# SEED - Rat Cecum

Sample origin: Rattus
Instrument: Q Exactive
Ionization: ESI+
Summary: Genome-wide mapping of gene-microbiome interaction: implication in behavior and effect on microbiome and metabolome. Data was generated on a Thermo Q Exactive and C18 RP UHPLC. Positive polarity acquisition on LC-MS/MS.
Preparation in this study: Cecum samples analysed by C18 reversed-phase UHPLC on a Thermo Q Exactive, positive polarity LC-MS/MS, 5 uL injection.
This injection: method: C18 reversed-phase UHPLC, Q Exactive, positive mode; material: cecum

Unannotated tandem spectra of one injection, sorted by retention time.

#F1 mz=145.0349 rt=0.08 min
84.9597:208
97.0078:83
121.9661:104
122.0189:999

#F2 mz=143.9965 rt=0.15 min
84.9596:999
97.0073:81
102.9482:45
102.9699:150
120.0234:321
120.9807:43
121.9661:59
122.0190:394

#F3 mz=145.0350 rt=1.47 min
84.9596:186
97.0075:60
121.9660:90
122.0190:999

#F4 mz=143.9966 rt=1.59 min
84.9596:999
97.0075:137
102.9699:194
120.0234:448
120.9810:48
121.9660:79
122.0191:539

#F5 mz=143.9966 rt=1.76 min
84.9597:999
97.0076:114
102.0132:57
102.9701:177
120.0234:458
120.9808:57
121.9659:116
122.0190:480

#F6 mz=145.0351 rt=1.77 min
84.9596:207
97.0073:107
121.9657:93
122.0190:999

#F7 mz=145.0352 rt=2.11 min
62.9293:44
84.9596:177
97.0073:99
121.9659:182
122.0190:999

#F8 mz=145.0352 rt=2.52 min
62.9294:40
84.9596:126
97.0077:77
104.0085:53
121.9659:242
122.0190:999

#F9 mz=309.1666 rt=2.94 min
75.9982:56
228.8599:87
233.0505:79
245.2564:66
309.1666:999

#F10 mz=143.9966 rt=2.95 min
62.9293:75
78.9970:72
84.9596:999
86.0962:119
97.0075:236
102.0127:103
102.9701:217
120.0233:759
120.9806:65
121.9657:358
122.0190:911

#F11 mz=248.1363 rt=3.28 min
70.0652:65
84.9597:27
178.0591:196
248.1366:999

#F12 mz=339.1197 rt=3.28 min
86.0967:82
133.1706:63
266.0561:68
303.2361:75
339.1213:999

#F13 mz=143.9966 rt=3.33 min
62.9294:75
78.9970:74
84.9596:999
97.0074:213
102.0127:41
102.9702:177
103.0540:67
120.0233:711
121.9659:475
122.0189:960

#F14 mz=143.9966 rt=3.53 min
62.9294:110
78.9971:71
79.0180:65
84.9597:992
97.0075:281
102.0128:105
102.9699:123
103.9551:67
120.0233:741
121.9659:524
122.0190:999

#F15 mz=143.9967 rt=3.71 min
60.9579:74
62.9293:102
78.9972:42
84.9596:885
97.0075:253
102.0129:73
102.9702:137
103.9553:76
120.0234:656
121.9659:575
122.0190:999

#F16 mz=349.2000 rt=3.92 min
215.9298:83
224.0656:999
225.0742:471
226.0810:818
253.7185:100
257.0636:828
285.1131:115
340.0027:91

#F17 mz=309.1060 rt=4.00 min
72.9386:28
77.0354:32
84.9592:31
112.0452:33
159.0393:175
228.0478:48
246.3041:36
291.0977:49
309.1062:999

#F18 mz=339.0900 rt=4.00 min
64.9776:61
90.9765:999
271.1022:508
293.0844:130
311.0952:74

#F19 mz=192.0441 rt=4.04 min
56.9652:215
83.9756:61
169.0281:536
187.0386:999

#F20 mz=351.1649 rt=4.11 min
64.9575:60
112.0970:76
113.9620:58
144.1523:69
153.0558:54
226.0809:999
351.1660:520

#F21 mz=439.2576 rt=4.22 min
214.1110:170
232.1216:777
233.1248:41
250.1319:244
257.1175:84
275.1273:344
293.1372:71
353.2461:152
354.2503:46
371.2575:999
372.2614:135
389.2675:201
414.2638:54

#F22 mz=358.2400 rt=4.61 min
73.9727:56
78.9347:75
81.0697:101
109.1013:62
136.8896:63
161.1321:163
191.9110:68
335.0774:70
355.1823:77
358.2416:999

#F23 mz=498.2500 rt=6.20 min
62.9820:135
124.9374:128
167.9792:714
184.0736:54
198.9738:200
396.2492:41
407.1937:73
437.2026:999
438.2041:44
498.2545:303

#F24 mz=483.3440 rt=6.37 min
55.0761:54
65.0245:50
68.9441:55
72.0809:70
104.1068:106
167.9781:71
275.8509:63
439.0493:76
483.3451:999

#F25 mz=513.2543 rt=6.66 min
184.0236:43
198.9737:999
421.2087:443
513.2532:205

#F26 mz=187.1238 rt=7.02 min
57.0391:30
88.0216:301
112.0429:39
122.9642:163
159.9105:37
187.1227:999

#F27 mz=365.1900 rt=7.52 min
72.9370:46
102.9466:41
139.1213:52
241.9655:45
281.1177:208
283.1338:79
299.1300:54
301.1448:999
309.1842:61
319.1563:361

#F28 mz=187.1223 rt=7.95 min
58.9257:31
88.0213:213
122.9641:130
139.1295:27
187.1224:999

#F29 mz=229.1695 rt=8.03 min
78.9473:45
229.1698:999

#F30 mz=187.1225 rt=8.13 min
88.0215:166
122.9638:127
145.9800:30
187.1224:999

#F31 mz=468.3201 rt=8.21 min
172.0493:140
173.0575:33
205.9653:24
213.0880:39
227.0562:28
319.2611:215
320.2659:37
468.3201:999

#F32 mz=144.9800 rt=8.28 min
62.9293:200
103.9554:126
121.9659:999
144.9818:46

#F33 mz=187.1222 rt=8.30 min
83.0857:26
88.0213:181
104.0397:18
122.9641:112
187.1224:999

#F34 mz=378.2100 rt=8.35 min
333.1513:100
335.1657:470
337.1813:999
338.1844:133
355.1924:640
356.1958:47
378.2068:42

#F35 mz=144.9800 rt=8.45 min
62.9294:205
103.9554:136
121.9659:999

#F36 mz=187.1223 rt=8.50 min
83.0853:24
88.0212:91
122.9645:128
145.9801:19
187.1223:999

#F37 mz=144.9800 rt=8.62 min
62.9293:182
103.9554:135
121.9659:999
144.9822:42

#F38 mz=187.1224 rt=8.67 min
83.0854:14
88.0213:127
122.9639:71
145.9804:14
187.1224:999

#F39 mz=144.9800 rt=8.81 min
62.9294:185
103.9553:122
121.9659:999
144.9822:44

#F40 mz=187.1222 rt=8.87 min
59.0742:8
60.0075:9
83.0854:17
88.0213:113
122.9642:83
181.9321:12
187.1225:999

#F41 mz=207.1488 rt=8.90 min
115.9638:999
133.9742:262
148.1120:55
156.9901:42
165.9907:63
184.0010:112
207.1487:226

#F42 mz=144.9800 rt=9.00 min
62.9293:201
103.9553:137
121.9659:999
144.9819:46

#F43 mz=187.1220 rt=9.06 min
83.0854:16
88.0213:118
122.9643:124
145.9795:40
151.1368:12
187.1222:999

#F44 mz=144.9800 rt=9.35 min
62.9293:187
103.9553:143
121.9659:999

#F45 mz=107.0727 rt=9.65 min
61.9244:95
91.0542:105
107.0729:999

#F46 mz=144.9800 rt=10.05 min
62.9293:198
103.9555:104
121.9659:999
144.9820:61

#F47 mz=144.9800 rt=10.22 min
62.9293:218
103.9556:156
121.9660:999

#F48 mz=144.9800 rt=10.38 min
62.9294:187
103.9554:123
121.9660:999
144.9828:43

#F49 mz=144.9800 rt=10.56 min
62.9293:190
103.9554:121
121.9660:999

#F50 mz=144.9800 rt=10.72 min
62.9293:171
103.9554:135
121.9660:999

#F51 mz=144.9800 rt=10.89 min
62.9294:184
103.9553:156
121.9659:999

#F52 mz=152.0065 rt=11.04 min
88.0040:999
97.0095:217
111.0203:142

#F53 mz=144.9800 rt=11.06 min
62.9293:184
103.9553:133
121.9659:999

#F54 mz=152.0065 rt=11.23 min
59.0545:140
62.0577:182
69.0917:147
88.0041:999
97.0090:323
100.0132:296

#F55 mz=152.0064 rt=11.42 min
53.0267:82
88.0041:999
89.0019:221
97.0094:449
115.9641:205
141.1203:110
148.9851:123

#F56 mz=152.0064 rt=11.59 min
78.9997:155
88.0041:999
89.0019:205
97.0095:300
100.0137:290
111.0200:111
115.9640:222
133.9749:166

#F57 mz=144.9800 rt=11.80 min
62.9293:193
103.9554:174
121.9659:999
